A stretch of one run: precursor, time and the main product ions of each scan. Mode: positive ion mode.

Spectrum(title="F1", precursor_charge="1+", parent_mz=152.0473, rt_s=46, peak_list=[
    (92.9497,10),
    (100.0243,14),
    (101.0251,47),
    (105.0032,10),
    (106.0040,24),
    (119.0358,16),
    (128.0193,20),
    (129.0203,100),
    (147.0310,20),
    (152.0472,11)
])

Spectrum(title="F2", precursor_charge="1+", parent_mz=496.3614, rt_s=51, peak_list=[
    (84.9597,7),
    (176.9383,8),
    (204.9333,12),
    (214.9173,16),
    (232.9281,100),
    (250.9385,59),
    (362.8861,27),
    (380.8967,15),
    (474.8329,10),
    (492.8440,7)
])

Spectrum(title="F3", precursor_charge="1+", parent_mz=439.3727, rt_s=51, peak_list=[
    (84.9597,9),
    (158.9277,8),
    (176.9383,13),
    (204.9332,15),
    (214.9174,15),
    (222.9439,6),
    (232.9281,100),
    (250.9385,59),
    (362.8862,21),
    (380.8967,12)
])

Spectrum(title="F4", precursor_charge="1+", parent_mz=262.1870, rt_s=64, peak_list=[
    (86.0601,13),
    (118.0862,52),
    (128.0818,14),
    (145.1084,100)
])

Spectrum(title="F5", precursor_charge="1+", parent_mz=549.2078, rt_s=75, peak_list=[
    (86.0965,11),
    (104.1071,4),
    (124.9997,7),
    (184.0733,100),
    (328.1151,19),
    (549.2047,3)
])

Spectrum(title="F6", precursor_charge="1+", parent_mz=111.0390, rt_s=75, peak_list=[
    (79.0180,100),
    (83.0493,8),
    (83.0604,5),
    (88.0043,54),
    (88.0232,40),
    (93.0448,4),
    (94.0288,5),
    (97.0096,27)
])

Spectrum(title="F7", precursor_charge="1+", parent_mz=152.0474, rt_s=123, peak_list=[
    (110.0602,2),
    (110.9755,4),
    (124.0760,4),
    (125.9610,2),
    (128.9859,12),
    (134.0598,1),
    (146.9965,23),
    (152.0473,100)
])

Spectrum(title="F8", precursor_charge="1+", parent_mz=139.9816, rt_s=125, peak_list=[
    (80.9453,16),
    (98.9555,6),
    (111.9684,3),
    (112.0394,5),
    (116.9660,100),
    (139.9822,52)
])

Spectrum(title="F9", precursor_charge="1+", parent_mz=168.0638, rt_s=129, peak_list=[
    (84.9599,70),
    (85.9632,18),
    (102.9702,23),
    (109.0278,14),
    (116.9662,100),
    (126.0550,28),
    (139.9823,79),
    (144.9615,22),
    (145.0092,17),
    (168.0646,65)
])

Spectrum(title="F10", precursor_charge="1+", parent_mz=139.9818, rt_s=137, peak_list=[
    (80.9453,15),
    (98.9558,5),
    (112.0393,5),
    (116.9660,100),
    (139.9822,55)
])

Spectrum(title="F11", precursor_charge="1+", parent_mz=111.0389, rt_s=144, peak_list=[
    (79.0181,100),
    (83.0493,9),
    (88.0043,69),
    (88.0232,50),
    (97.0096,36)
])

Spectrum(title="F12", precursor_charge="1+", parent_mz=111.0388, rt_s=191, peak_list=[
    (79.0180,100),
    (83.0492,9),
    (88.0042,65),
    (88.0231,47),
    (97.0095,39)
])

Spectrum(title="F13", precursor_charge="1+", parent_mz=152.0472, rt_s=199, peak_list=[
    (90.0631,1),
    (92.9494,1),
    (101.0252,1),
    (106.0652,2),
    (110.0600,1),
    (124.0757,18),
    (129.0204,3),
    (134.0961,1),
    (146.9963,1),
    (152.0473,100)
])

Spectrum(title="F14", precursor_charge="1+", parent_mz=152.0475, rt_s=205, peak_list=[
    (92.9496,1),
    (106.0653,3),
    (107.9598,1),
    (110.0600,2),
    (124.0757,19),
    (129.0203,2),
    (134.0594,1),
    (134.0959,1),
    (146.9965,1),
    (152.0474,100)
])

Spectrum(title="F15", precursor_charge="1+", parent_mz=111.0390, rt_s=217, peak_list=[
    (79.0180,100),
    (83.0493,8),
    (84.0445,4),
    (88.0043,59),
    (88.0232,46),
    (97.0095,30)
])

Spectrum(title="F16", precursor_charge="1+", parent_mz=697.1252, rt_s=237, peak_list=[
    (237.0279,90),
    (255.0381,42),
    (279.0388,12),
    (316.9948,16),
    (381.0712,16),
    (399.0818,49),
    (479.0461,7),
    (535.0726,21),
    (543.1252,30),
    (697.1262,100)
])

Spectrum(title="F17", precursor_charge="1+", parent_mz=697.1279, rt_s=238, peak_list=[
    (237.0285,61),
    (255.0382,36),
    (279.0388,7),
    (316.9953,17),
    (381.0683,12),
    (399.0822,34),
    (479.0469,13),
    (535.0729,26),
    (543.1252,22),
    (697.1265,100)
])

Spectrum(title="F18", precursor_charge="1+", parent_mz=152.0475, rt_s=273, peak_list=[
    (86.0030,1),
    (101.0254,1),
    (106.0651,2),
    (107.9596,1),
    (110.0600,2),
    (117.0908,1),
    (124.0758,11),
    (129.0204,3),
    (152.0473,100)
])

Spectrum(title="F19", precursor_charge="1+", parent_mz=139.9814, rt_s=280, peak_list=[
    (80.9451,15),
    (98.9554,5),
    (98.9841,11),
    (111.9682,4),
    (116.9659,100),
    (139.9821,54)
])

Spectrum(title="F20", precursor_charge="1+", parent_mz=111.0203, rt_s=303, peak_list=[
    (79.0181,100),
    (83.0492,7),
    (88.0043,87),
    (88.0233,52),
    (97.0096,52)
])

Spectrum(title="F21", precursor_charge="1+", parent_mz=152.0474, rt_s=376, peak_list=[
    (88.0043,23),
    (96.9950,10),
    (97.0097,13),
    (101.0251,3),
    (110.0600,10),
    (115.9640,7),
    (124.0754,8),
    (124.0837,4),
    (129.0201,10),
    (152.0471,100)
])

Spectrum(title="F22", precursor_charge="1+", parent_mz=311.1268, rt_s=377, peak_list=[
    (84.9598,16),
    (188.0594,10),
    (198.0436,15),
    (216.0546,100),
    (234.0649,20),
    (311.1259,5)
])

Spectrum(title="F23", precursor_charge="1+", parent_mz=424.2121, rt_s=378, peak_list=[
    (84.9597,6),
    (188.0592,4),
    (198.0435,18),
    (216.0545,100),
    (234.0648,19),
    (311.1271,38),
    (329.1382,3)
])

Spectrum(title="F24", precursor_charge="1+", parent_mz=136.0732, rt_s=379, peak_list=[
    (97.9909,1),
    (104.0399,1),
    (113.0452,1),
    (115.0466,13),
    (116.9718,3),
    (118.9675,3),
    (124.0519,9),
    (125.0507,1),
    (126.9554,4),
    (136.0733,100)
])

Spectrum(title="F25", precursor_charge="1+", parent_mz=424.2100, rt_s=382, peak_list=[
    (84.9597,6),
    (188.0593,5),
    (198.0434,17),
    (216.0544,100),
    (234.0648,19),
    (311.1271,44),
    (329.1379,3)
])

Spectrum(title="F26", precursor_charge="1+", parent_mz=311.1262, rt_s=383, peak_list=[
    (84.9597,14),
    (188.0594,9),
    (198.0436,14),
    (216.0545,100),
    (234.0648,20),
    (311.1227,5)
])

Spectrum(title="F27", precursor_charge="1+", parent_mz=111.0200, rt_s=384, peak_list=[
    (79.0181,32),
    (88.0043,100),
    (88.0231,19),
    (97.0095,52)
])

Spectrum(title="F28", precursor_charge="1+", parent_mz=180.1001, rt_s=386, peak_list=[
    (97.9913,4),
    (134.0962,5),
    (136.0756,8),
    (138.0745,5),
    (138.0909,5),
    (152.0707,7),
    (152.1071,49),
    (162.0547,8),
    (162.0910,7),
    (180.1006,100)
])

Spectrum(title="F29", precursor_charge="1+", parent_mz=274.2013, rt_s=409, peak_list=[
    (95.0493,34),
    (153.0907,100),
    (194.9411,11),
    (209.9638,11),
    (211.1328,74),
    (212.9505,15),
    (214.1231,12),
    (232.9280,14),
    (250.9387,11),
    (256.1699,31)
])

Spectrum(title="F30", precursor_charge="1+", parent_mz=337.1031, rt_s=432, peak_list=[
    (126.1124,2),
    (131.8463,2),
    (180.1002,4),
    (194.1156,3),
    (220.8459,2),
    (337.1047,100)
])
